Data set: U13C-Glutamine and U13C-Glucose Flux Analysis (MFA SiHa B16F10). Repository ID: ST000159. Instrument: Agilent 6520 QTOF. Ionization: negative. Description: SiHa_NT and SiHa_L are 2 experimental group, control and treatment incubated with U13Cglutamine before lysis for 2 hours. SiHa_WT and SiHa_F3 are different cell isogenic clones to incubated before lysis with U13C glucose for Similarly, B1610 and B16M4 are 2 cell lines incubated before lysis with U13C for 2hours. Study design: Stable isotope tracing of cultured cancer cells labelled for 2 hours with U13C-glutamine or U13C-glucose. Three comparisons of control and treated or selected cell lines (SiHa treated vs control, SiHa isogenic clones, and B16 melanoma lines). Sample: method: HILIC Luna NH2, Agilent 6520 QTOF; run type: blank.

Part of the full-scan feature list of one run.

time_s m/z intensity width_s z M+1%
877 211.078 1.5e3 65 - -
877 173.078 1.1e3 178 - -
877 291.104 1.0e3 23 - -
878 274.880 1.6e3 13 - -
879 459.302 1.2e3 40 - -
879 270.936 9.6e2 12 - -
880 287.914 1.3e3 68 - -
880 263.101 1.1e3 6 - -
880 296.082 9.6e2 19 - -
882 361.196 1.7e3 7 - -
882 448.264 1.4e3 156 - -
883 211.080 1.6e3 20 - -
883 195.911 1.3e3 8 - -
883 474.287 9.3e2 5 - -
884 116.965 1.5e3 53 - -
884 318.889 1.2e3 27 - -
885 489.290 1.2e3 32 - -
885 150.937 1.1e3 69 - -
885 439.875 1.0e3 9 - -
886 334.147 1.6e3 46 - -
886 607.383 1.6e3 207 - -
886 491.302 1.1e3 14 - -
886 152.932 1.0e3 28 - -
887 198.957 9.8e2 33 - -
888 314.530 1.1e3 45 - -
888 320.165 9.7e2 50 - -
889 177.039 1.8e3 8 - -
889 157.124 1.3e3 61 - -
890 364.890 1.2e3 7 - -
890 209.070 1.1e3 12 - -
890 999.915 1.1e3 8 - -
891 196.997 1.3e3 58 - -
892 233.049 1.2e3 14 - -
892 195.907 9.2e2 5 - -
893 289.060 1.7e3 12 - -
893 364.892 1.5e3 61 - -
894 217.104 1.2e3 40 - -
894 325.027 1.2e3 21 - -
894 405.164 1.1e3 13 - -
894 273.011 9.8e2 22 - -
895 311.906 9.5e2 30 - -
896 211.082 1.4e3 18 - -
896 806.989 1.2e3 59 - -
897 438.967 1.3e3 34 - -
898 412.829 2.0e3 17 - -
898 491.304 1.0e3 21 - -
899 293.893 1.4e3 61 - -
899 459.309 1.4e3 19 - -
899 463.275 1.3e3 47 - -
900 489.299 1.3e3 13 - -
900 350.867 1.1e3 13 - -
901 474.294 9.7e2 17 - -
902 277.123 1.1e3 26 - -
903 146.031 1.4e3 60 - -
903 195.908 1.3e3 11 - -
903 296.086 1.1e3 5 - -
905 261.131 1.4e3 23 - -
905 176.896 1.1e3 19 - -
906 449.287 1.4e3 69 1 42
906 533.814 1.3e3 42 - -
906 699.392 1.0e3 56 - -
906 93.036 9.9e2 9 - -
907 177.038 1.9e3 8 - -
908 448.269 1.5e3 123 - -
908 380.907 1.3e3 86 - -
908 202.057 9.3e2 40 - -
909 489.292 1.2e3 27 - -
909 209.069 1.1e3 20 - -
909 134.976 1.1e3 27 - -
909 420.233 9.4e2 17 - -
910 405.160 1.2e3 33 - -
910 463.281 1.2e3 14 - -
910 266.153 1.1e3 52 - -
911 447.275 2.0e3 169 - -
911 461.290 1.8e3 113 - -
911 318.149 1.6e3 10 - -
912 211.078 1.5e3 10 - -
912 579.814 1.0e3 6 - -
913 519.330 1.2e3 32 - -
913 325.029 9.8e2 6 - -
914 257.927 1.4e3 52 - -
914 196.999 1.3e3 6 - -
914 116.931 1.1e3 28 - -
914 259.924 1.1e3 44 - -
915 293.894 1.6e3 30 - -
915 235.116 9.4e2 8 - -
916 318.154 1.7e3 7 - -
917 177.039 2.0e3 22 - -
917 195.911 1.2e3 22 - -
917 448.264 1.2e3 11 - -
918 444.961 1.4e3 38 - -
918 463.276 1.3e3 18 - -
920 312.986 1.1e3 8 - -
921 377.192 1.2e3 27 - -
922 477.291 1.0e3 95 - -
923 438.966 1.4e3 11 - -
923 380.911 1.4e3 20 - -
923 157.125 1.2e3 35 - -
924 474.294 1.0e3 13 - -
925 233.050 9.7e2 24 - -
926 291.106 1.1e3 13 - -
926 334.151 1.1e3 9 - -
926 515.950 1.0e3 89 - -
927 413.876 1.2e3 15 - -
927 354.858 9.3e2 49 - -
929 318.891 1.5e3 43 - -
929 294.892 1.4e3 60 - -
929 270.939 1.3e3 17 - -
931 318.894 1.1e3 6 - -
931 146.031 1.1e3 13 - -
932 489.295 1.4e3 54 - -
932 413.861 1.2e3 24 - -
932 399.865 9.9e2 19 - -
932 474.289 9.3e2 18 - -
933 441.874 1.3e3 44 - -
933 533.815 1.3e3 66 - -
933 594.779 1.1e3 64 - -
934 552.821 1.7e3 94 - -
934 416.881 1.5e3 13 - -
934 289.066 1.2e3 11 - -
934 273.014 1.1e3 30 - -
935 340.985 1.8e3 65 - -
935 176.897 1.2e3 28 - -
935 499.848 1.1e3 37 - -
936 455.835 1.1e3 9 - -
936 442.878 1.0e3 9 - -
937 357.000 1.8e3 12 - -
937 257.925 1.6e3 8 - -
937 235.113 1.3e3 72 - -
937 405.156 1.3e3 11 - -
937 273.011 1.1e3 25 - -
937 699.387 9.8e2 11 1 50
937 260.924 9.3e2 8 - -
938 459.309 1.3e3 21 - -
938 491.296 1.1e3 42 - -
940 311.910 9.2e2 11 - -
941 458.832 1.7e3 44 - -
941 581.366 9.2e2 22 - -
942 364.895 1.2e3 19 - -
944 293.892 1.8e3 16 - -
944 261.130 1.2e3 11 - -
944 445.254 1.0e3 25 - -
945 430.838 1.4e3 103 1 31
945 380.975 1.2e3 17 - -
946 519.856 1.8e3 16 - -
946 806.995 1.0e3 17 - -
947 315.031 1.6e3 18 - -
947 196.996 1.3e3 6 - -
947 330.986 1.3e3 6 - -
947 291.104 1.1e3 9 - -
947 388.973 1.1e3 17 - -
947 538.951 1.1e3 70 - -
948 433.287 1.5e3 92 - -
948 519.328 1.1e3 25 - -
948 282.066 1.0e3 17 - -
949 334.147 1.6e3 5 - -
949 377.193 1.4e3 33 - -
949 388.979 1.2e3 8 - -
949 259.924 1.2e3 15 - -
950 463.269 1.3e3 13 - -
950 337.172 1.0e3 9 - -
950 266.154 1.0e3 40 - -
950 306.151 9.3e2 40 - -
951 375.187 1.5e3 22 - -
951 304.170 1.4e3 136 - -
951 418.249 1.4e3 126 - -
951 442.871 1.1e3 31 - -
952 338.967 1.6e3 8 - -
952 455.839 1.3e3 64 - -
952 491.297 1.2e3 6 - -
953 296.084 1.5e3 48 - -
953 403.205 1.2e3 22 - -
953 195.909 1.2e3 20 - -
953 364.893 1.0e3 36 - -
953 489.062 1.0e3 10 - -
953 209.069 9.6e2 21 - -
953 446.260 9.5e2 15 - -
954 461.286 1.9e3 18 - -
954 389.211 9.8e2 14 - -
955 294.890 1.6e3 9 - -
956 535.811 2.0e3 108 - -
956 289.058 1.5e3 8 - -
956 247.048 1.3e3 26 - -
956 260.924 1.0e3 15 - -
957 132.999 1.1e3 16 - -
957 494.945 1.1e3 9 - -
957 489.067 1.0e3 17 - -
957 430.251 9.4e2 73 - -
958 211.080 1.7e3 12 - -
959 339.903 1.0e3 17 - -
960 458.833 1.4e3 22 - -
960 983.000 1.2e3 196 - -
961 309.104 1.4e3 20 - -
961 214.915 1.2e3 12 - -
961 325.171 1.0e3 16 - -
961 655.797 9.8e2 53 - -
961 273.010 9.6e2 7 - -
962 306.082 1.8e3 4 - -
962 186.979 1.7e3 16 - -
962 353.860 9.9e2 16 - -
962 699.385 9.6e2 12 - -
962 363.205 9.5e2 94 - -
963 465.286 1.2e3 9 - -
963 643.366 9.6e2 101 - -
964 405.162 1.2e3 85 - -
965 560.809 9.9e2 39 - -
966 577.821 2.0e3 85 - -
966 312.907 1.6e3 101 - -
966 455.838 1.4e3 42 - -
966 259.926 1.4e3 15 - -
966 146.031 1.3e3 103 - -
966 417.267 1.2e3 9 - -
966 478.846 9.2e2 10 - -
967 238.983 1.1e3 11 - -
967 137.941 1.1e3 34 - -
967 170.006 9.7e2 53 - -
967 360.937 9.6e2 94 - -
968 638.786 1.5e3 71 - -
968 306.079 1.4e3 24 - -
968 277.128 1.3e3 14 - -
968 339.902 9.2e2 11 - -
968 130.995 9.1e2 15 - -
969 217.105 1.3e3 40 - -
969 259.020 1.2e3 14 - -
969 273.013 1.2e3 7 - -
969 476.302 1.1e3 17 - -
970 536.809 1.7e3 103 - -
970 235.114 1.3e3 26 - -
971 334.147 1.5e3 95 - -
971 416.876 1.4e3 83 - -
972 437.974 2.0e3 91 - -
972 291.097 1.5e3 11 - -
972 477.842 1.2e3 106 - -
973 477.289 1.2e3 35 - -
973 320.165 1.2e3 48 - -
974 187.099 1.5e3 18 - -
974 399.867 1.3e3 44 - -
974 195.908 1.3e3 21 - -
974 522.929 9.5e2 23 - -
975 255.236 1.7e3 47 - -
975 377.191 1.3e3 119 - -
975 277.123 1.1e3 29 - -
975 191.057 1.0e3 12 - -
975 360.937 1.0e3 27 - -
975 560.815 9.4e2 18 - -
976 289.062 1.6e3 24 - -
976 312.989 1.3e3 85 - -
976 291.103 1.2e3 56 - -
977 173.080 2.0e3 40 - -
977 404.233 1.6e3 198 - -
977 415.877 1.5e3 102 - -
977 238.986 9.9e2 8 - -
978 474.287 1.0e3 32 - -
979 115.007 1.4e3 21 - -
979 340.985 1.3e3 40 - -
979 202.057 1.1e3 8 - -
979 657.798 1.1e3 23 1 64
979 247.055 9.2e2 13 - -
980 196.999 1.6e3 35 - -
980 304.171 1.4e3 33 - -
980 581.365 9.8e2 83 - -
980 251.007 9.2e2 8 - -
981 339.898 1.1e3 10 - -
982 458.834 1.5e3 25 - -
983 449.290 1.5e3 27 - -
984 147.032 1.6e3 19 - -
984 442.873 1.5e3 50 - -
984 235.997 1.1e3 18 - -
984 363.207 9.4e2 28 - -
985 198.959 1.6e3 27 - -
985 273.013 1.1e3 18 - -
985 477.289 9.8e2 12 - -
986 417.269 1.1e3 20 - -
986 297.031 9.8e2 19 - -
986 134.976 9.3e2 14 - -
986 332.979 9.2e2 7 - -
987 345.000 1.0e3 8 - -
987 406.247 9.8e2 12 - -
988 434.973 1.8e3 136 - -
988 155.064 9.6e2 47 - -
988 345.009 9.4e2 32 - -
989 210.973 9.8e2 29 - -
989 353.142 9.2e2 8 - -
990 449.287 1.5e3 16 - -
990 255.239 1.4e3 9 - -
990 261.129 1.4e3 25 - -
991 138.981 1.3e3 22 - -
991 176.899 1.1e3 41 - -
992 489.291 1.2e3 10 - -
992 477.293 1.1e3 17 - -
992 235.115 1.1e3 6 - -
992 229.017 9.7e2 16 - -
993 457.838 1.3e3 7 - -
993 233.049 1.1e3 9 - -
994 178.989 1.3e3 6 - -
994 297.027 9.5e2 4 - -
995 285.054 2.1e3 8 - -
995 300.960 1.8e3 16 - -
995 324.056 1.2e3 14 - -
995 254.914 1.0e3 16 - -
996 473.291 1.9e3 153 - -
996 178.986 1.3e3 26 - -
996 350.900 1.0e3 8 - -
996 320.160 9.4e2 12 - -
998 433.288 1.5e3 44 - -
998 211.080 1.5e3 21 - -
998 237.876 1.0e3 6 - -
998 233.051 9.9e2 11 - -
999 270.943 2.0e3 86 - -
999 312.993 1.5e3 31 - -
999 304.173 1.2e3 17 - -
999 643.365 1.0e3 33 - -
1000 489.303 1.1e3 11 - -
1000 392.834 9.4e2 4 - -
1001 330.901 1.4e3 15 - -
1001 255.236 1.3e3 37 - -
1002 361.193 1.7e3 67 - -
1002 345.015 9.5e2 28 - -
1003 197.961 1.3e3 15 - -
1003 446.274 1.0e3 5 - -
1004 330.993 1.6e3 36 - -
1004 256.965 1.0e3 16 - -
1006 405.036 1.0e3 10 - -
1006 983.013 1.0e3 8 - -
1007 426.893 1.4e3 5 - -
1007 470.902 1.2e3 17 - -
1007 699.393 1.0e3 21 - -
1007 146.033 9.3e2 8 - -
1008 214.918 1.7e3 55 - -
1008 192.965 1.3e3 7 - -
1008 699.384 1.1e3 23 - -
1008 443.912 1.1e3 11 - -
1009 414.978 2.0e3 27 - -
1009 277.126 1.0e3 10 - -
1010 261.130 1.7e3 45 - -
1010 519.331 1.4e3 67 - -
1010 88.991 1.4e3 15 - -
1011 196.997 1.9e3 60 - -
1011 476.298 9.8e2 18 - -
1011 465.285 9.8e2 21 - -
1012 300.969 1.3e3 9 - -
1012 340.928 1.3e3 17 - -
1012 346.057 1.2e3 18 - -
1012 235.113 1.1e3 11 - -
1013 236.930 1.7e3 14 - -
1013 196.907 1.5e3 104 - -
1013 306.862 1.5e3 13 - -
1013 418.251 1.4e3 94 - -
1013 291.106 1.2e3 10 - -
1013 308.857 1.1e3 14 - -
1013 340.978 1.0e3 6 - -
1013 217.103 9.8e2 10 - -
1014 116.965 1.6e3 72 - -
1014 491.304 1.1e3 15 - -
1014 158.955 1.1e3 13 - -
1014 195.910 1.1e3 19 - -
1014 560.807 1.0e3 13 - -
1015 177.038 1.7e3 11 - -
1015 306.859 1.6e3 17 - -
1015 158.952 1.3e3 13 - -
1015 484.882 1.1e3 41 - -
1016 386.835 2.1e3 15 - -
1016 121.032 2.0e3 20 - -
1016 318.152 1.7e3 57 - -
1016 165.023 1.7e3 19 - -
1016 489.296 1.5e3 14 - -
1016 535.814 1.3e3 9 - -
1016 330.998 1.2e3 13 - -
1016 426.935 1.2e3 7 - -
1016 413.863 1.1e3 7 - -
1016 596.829 1.1e3 15 - -
1016 354.860 1.0e3 48 - -
1017 176.928 9.7e2 8 - -
1018 428.942 1.2e3 20 - -
1018 340.982 1.1e3 9 - -
1018 391.833 1.0e3 9 - -
1018 399.869 9.9e2 6 - -
1018 543.848 9.6e2 16 - -
1018 502.845 9.3e2 13 - -
1018 533.817 9.2e2 20 - -
1019 210.932 1.6e3 21 - -
1020 289.060 1.5e3 25 - -
1020 176.899 1.2e3 17 - -
1020 297.031 9.6e2 22 - -
1021 164.898 2.1e3 17 - -
1021 298.839 1.1e3 22 - -
1021 956.975 9.6e2 48 - -
1022 372.861 1.5e3 9 - -
1022 354.956 1.2e3 16 - -
1023 455.814 1.6e3 14 - -
1023 386.036 1.2e3 23 - -
1023 394.832 1.1e3 16 - -
1023 133.002 1.0e3 30 - -
1023 417.272 1.0e3 25 - -
1024 377.819 1.6e3 21 - -
1024 432.790 1.5e3 8 - -
1024 374.823 1.3e3 20 - -
1024 222.862 1.2e3 22 - -
1024 440.780 1.1e3 16 - -
1024 209.069 1.1e3 30 - -
